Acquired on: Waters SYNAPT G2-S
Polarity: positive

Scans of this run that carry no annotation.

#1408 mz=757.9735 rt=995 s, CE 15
peaks <- data.frame(MZ = c(161.072, 171.013, 184.074, 283.901, 290.777, 326.969, 340.842, 341.009, 350.860, 384.135, 397.755, 402.341, 433.729, 468.715, 486.797, 495.652, 512.653, 550.940, 663.693, 674.237, 680.947, 685.614, 697.379, 714.170, 728.289, 731.693, 739.584, 752.118),
  intensity = c(54, 28, 25, 25, 24, 32, 30, 34, 25, 24, 24, 26, 29, 27, 41, 28, 37, 32, 26, 32, 26, 36, 29, 38, 27, 100, 33, 71))

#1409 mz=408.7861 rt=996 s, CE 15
peaks <- data.frame(MZ = c(135.027, 187.806, 204.825, 207.990, 226.841, 228.797, 231.043, 241.127, 246.808, 250.243, 260.766, 264.800, 274.799, 274.827, 277.768, 278.102, 279.783, 282.810, 293.823, 304.752, 321.786, 323.844, 325.806, 326.794, 328.797, 331.121, 351.428, 369.766),
  intensity = c(32, 17, 18, 18, 17, 20, 26, 21, 22, 17, 18, 100, 29, 23, 17, 24, 17, 24, 23, 19, 18, 18, 21, 33, 25, 24, 17, 26))

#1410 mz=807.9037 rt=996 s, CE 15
peaks <- data.frame(MZ = c(142.127, 166.059, 184.076, 239.095, 308.165, 330.070, 404.140, 411.885, 452.689, 461.076, 465.889, 496.238, 501.812, 548.633, 583.831, 597.602, 616.743, 627.732, 629.867, 647.657, 657.568, 686.611, 696.576, 703.597, 760.102, 764.729, 772.537, 788.202),
  intensity = c(52, 26, 62, 31, 36, 46, 24, 23, 31, 42, 27, 29, 29, 56, 32, 35, 31, 26, 36, 35, 100, 37, 24, 36, 30, 45, 33, 43))

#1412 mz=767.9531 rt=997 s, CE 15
peaks <- data.frame(MZ = c(122.101, 136.059, 146.980, 156.072, 259.026, 316.037, 322.360, 375.041, 422.977, 446.712, 463.510, 568.669, 592.551, 592.701, 606.681, 615.790, 631.632, 632.563, 647.063, 677.652, 679.068, 704.618, 710.041, 722.797, 724.822, 730.090, 731.551, 744.392),
  intensity = c(61, 43, 50, 59, 73, 54, 80, 46, 79, 57, 50, 57, 46, 57, 50, 84, 80, 46, 57, 50, 45, 46, 52, 62, 54, 100, 77, 55))

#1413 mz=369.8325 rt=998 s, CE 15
peaks <- data.frame(MZ = c(174.899, 196.827, 200.937, 207.792, 216.878, 230.828, 244.810, 248.826, 249.835, 255.794, 257.850, 260.760, 261.895, 264.810, 267.306, 267.838, 278.992, 286.826, 292.828, 297.835, 297.847, 299.851, 303.138, 306.848, 311.839, 312.837, 355.246, 361.020),
  intensity = c(51, 67, 51, 71, 49, 49, 60, 84, 82, 67, 51, 67, 58, 67, 62, 53, 60, 73, 56, 62, 69, 64, 53, 56, 76, 78, 69, 100))

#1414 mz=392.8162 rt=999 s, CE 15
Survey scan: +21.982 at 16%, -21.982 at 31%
peaks <- data.frame(MZ = c(119.043, 174.899, 204.837, 212.822, 212.827, 214.839, 216.998, 219.864, 220.913, 228.817, 228.842, 239.877, 244.795, 245.892, 257.909, 259.996, 279.836, 281.869, 283.884, 288.782, 288.919, 290.802, 296.848, 302.827, 306.823, 332.765, 338.759, 352.834),
  intensity = c(52, 78, 58, 99, 49, 90, 62, 48, 82, 64, 64, 82, 77, 78, 62, 76, 64, 100, 48, 82, 56, 50, 50, 54, 54, 54, 52, 68))

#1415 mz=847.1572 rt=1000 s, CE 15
peaks <- data.frame(MZ = c(175.086, 364.066, 368.790, 444.686, 448.765, 459.846, 474.913, 504.780, 516.693, 580.545, 597.919, 601.282, 603.109, 606.152, 611.891, 623.471, 639.675, 648.633, 680.042, 682.699, 683.207, 692.200, 704.162, 719.471, 759.058, 783.589, 810.054, 811.585),
  intensity = c(59, 78, 41, 41, 47, 47, 86, 41, 49, 57, 80, 100, 49, 45, 63, 45, 45, 51, 43, 47, 43, 61, 51, 61, 51, 67, 45, 43))

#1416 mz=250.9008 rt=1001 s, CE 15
peaks <- data.frame(MZ = c(128.872, 132.902, 132.906, 137.925, 168.075, 168.916, 169.913, 176.892, 178.908, 182.866, 189.851),
  intensity = c(56, 22, 60, 100, 47, 46, 95, 53, 37, 91, 74))

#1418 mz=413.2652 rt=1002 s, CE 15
peaks <- data.frame(MZ = c(197.835, 204.836, 214.140, 214.912, 222.845, 258.830, 260.768, 264.793, 265.807, 265.814, 266.803, 281.767, 288.779, 295.807, 301.846, 308.793, 313.796, 322.767, 324.786, 324.892, 325.816, 327.807, 330.857, 351.753, 353.810, 355.802, 356.795, 371.876),
  intensity = c(23, 45, 17, 32, 20, 16, 28, 26, 29, 24, 17, 18, 17, 17, 18, 30, 20, 26, 20, 23, 17, 45, 22, 23, 17, 100, 33, 17))

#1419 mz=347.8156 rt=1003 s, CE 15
peaks <- data.frame(MZ = c(119.036, 136.061, 136.067, 144.870, 154.898, 161.156, 177.909, 178.073, 181.864, 188.860, 191.889, 198.845, 201.842, 202.839, 204.834, 205.830, 213.833, 220.825, 221.833, 222.842, 223.852, 229.839, 248.831, 249.830, 256.872, 257.822, 266.834, 284.843),
  intensity = c(6, 24, 5, 7, 4, 3, 4, 4, 4, 4, 5, 3, 4, 6, 100, 14, 5, 5, 7, 15, 4, 4, 3, 4, 4, 3, 13, 7))

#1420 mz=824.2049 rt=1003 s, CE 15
peaks <- data.frame(MZ = c(118.858, 188.883, 248.075, 288.917, 392.243, 410.869, 440.333, 459.039, 461.207, 464.819, 488.765, 493.859, 512.815, 523.751, 576.235, 604.915, 607.560, 624.580, 634.268, 646.564, 651.659, 664.159, 733.718, 745.255, 749.572, 753.586, 759.585, 763.200),
  intensity = c(100, 44, 65, 79, 67, 56, 58, 48, 46, 44, 62, 44, 46, 46, 52, 48, 46, 50, 48, 62, 67, 67, 67, 92, 46, 71, 92, 58))

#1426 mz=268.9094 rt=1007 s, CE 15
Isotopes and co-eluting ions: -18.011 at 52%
peaks <- data.frame(MZ = c(107.061, 123.986, 140.872, 174.916, 178.928, 195.075, 209.872, 209.878, 210.868, 212.897, 228.886, 240.912),
  intensity = c(78, 49, 76, 63, 39, 54, 86, 21, 53, 49, 100, 66))
